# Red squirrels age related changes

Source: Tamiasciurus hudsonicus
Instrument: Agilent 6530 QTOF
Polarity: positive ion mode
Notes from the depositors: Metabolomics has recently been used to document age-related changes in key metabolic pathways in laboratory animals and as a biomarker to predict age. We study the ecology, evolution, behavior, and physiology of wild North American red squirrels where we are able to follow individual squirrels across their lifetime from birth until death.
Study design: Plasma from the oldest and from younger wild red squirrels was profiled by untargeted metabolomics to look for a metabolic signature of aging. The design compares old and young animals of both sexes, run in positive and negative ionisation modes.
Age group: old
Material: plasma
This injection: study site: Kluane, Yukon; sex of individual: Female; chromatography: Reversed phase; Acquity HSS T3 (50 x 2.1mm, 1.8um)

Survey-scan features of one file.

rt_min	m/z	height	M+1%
21.81	369.383	5.5e3	28
21.81	410.325	4.7e3	-
21.82	483.309	9.3e3	36
21.82	345.237	8.1e3	-
21.83	402.239	1.0e4	-
21.83	461.320	9.1e3	-
21.83	359.195	6.6e3	-
21.83	161.097	3.8e3	-
21.84	365.209	1.5e4	26
21.84	296.131	1.5e4	23
21.84	564.308	1.3e4	35
21.84	307.121	7.7e3	21
21.84	245.151	7.2e3	15
21.84	140.583	6.7e3	-
21.84	383.226	6.3e3	-
21.84	271.159	6.2e3	-
21.84	523.269	6.0e3	-
21.84	367.234	5.5e3	-
21.84	506.325	5.1e3	51
21.84	296.207	5.0e3	-
21.84	290.640	3.8e3	-
21.84	355.192	3.2e3	-
21.84	528.308	3.0e3	-
21.85	327.152	1.9e4	21
21.85	285.138	1.7e4	-
21.85	298.135	1.3e4	-
21.85	360.240	1.1e4	-
21.85	394.209	1.0e4	-
21.85	325.231	5.8e3	-
21.85	300.127	5.4e3	-
21.85	327.228	5.0e3	-
21.85	326.165	4.6e3	-
21.85	480.336	4.1e3	-
21.85	501.305	4.1e3	40
21.85	286.136	4.0e3	-
21.85	533.362	3.8e3	-
21.85	444.316	3.8e3	-
21.86	341.202	1.5e4	-
21.86	307.226	1.4e4	25
21.86	407.189	5.3e3	-
21.86	400.379	5.3e3	-
21.86	349.234	3.0e3	-
21.86	201.182	2.8e3	-
21.86	287.627	3.5e3	-
21.86	500.283	3.3e3	-
21.86	598.266	3.0e3	-
21.86	286.626	2.8e3	-
21.87	482.325	1.9e4	33
21.87	397.289	1.3e4	-
21.87	503.336	3.0e3	-
21.87	104.107	2.9e3	-
21.88	504.310	8.6e3	32
21.88	427.765	3.0e3	-
21.88	454.303	2.9e3	-
21.89	299.259	1.3e4	19
21.89	432.318	3.2e3	-
21.90	498.264	4.1e3	-
21.91	697.435	1.2e4	44
21.91	301.217	1.1e4	23
21.91	423.184	7.6e3	25
21.91	474.159	5.3e3	-
21.91	229.598	4.3e3	-
21.91	817.364	4.9e3	50
21.92	811.347	5.7e3	48
21.92	810.352	3.8e3	-
21.92	167.070	3.2e3	-
21.93	795.372	1.9e4	44
21.93	211.028	1.8e4	-
21.93	193.017	1.7e4	-
21.93	209.085	1.4e4	27
21.93	801.390	1.3e4	45
21.93	587.294	1.2e4	61
21.93	476.163	1.2e4	28
21.93	120.996	9.3e3	-
21.93	813.346	7.5e3	44
21.93	455.745	6.9e3	30
21.93	289.186	6.8e3	-
21.93	464.155	5.6e3	-
21.93	398.692	5.5e3	-
21.93	823.372	5.2e3	-
21.93	424.274	5.1e3	-
21.93	715.416	4.6e3	36
21.93	699.444	4.0e3	43
21.93	721.431	3.2e3	-
21.93	807.509	3.0e3	60
21.93	644.849	2.9e3	73
21.94	371.294	1.9e4	29
21.94	751.445	1.1e4	-
21.94	333.243	9.6e3	24
21.94	389.305	9.3e3	-
21.94	323.250	5.3e3	-
21.94	452.285	4.3e3	-
21.94	255.231	4.1e3	-
21.94	390.296	3.3e3	-
21.95	266.640	1.1e4	29
21.95	295.224	6.7e3	-
21.95	375.251	4.0e3	-
21.96	305.247	9.3e3	22
21.96	457.296	7.4e3	35
21.96	351.253	5.0e3	20
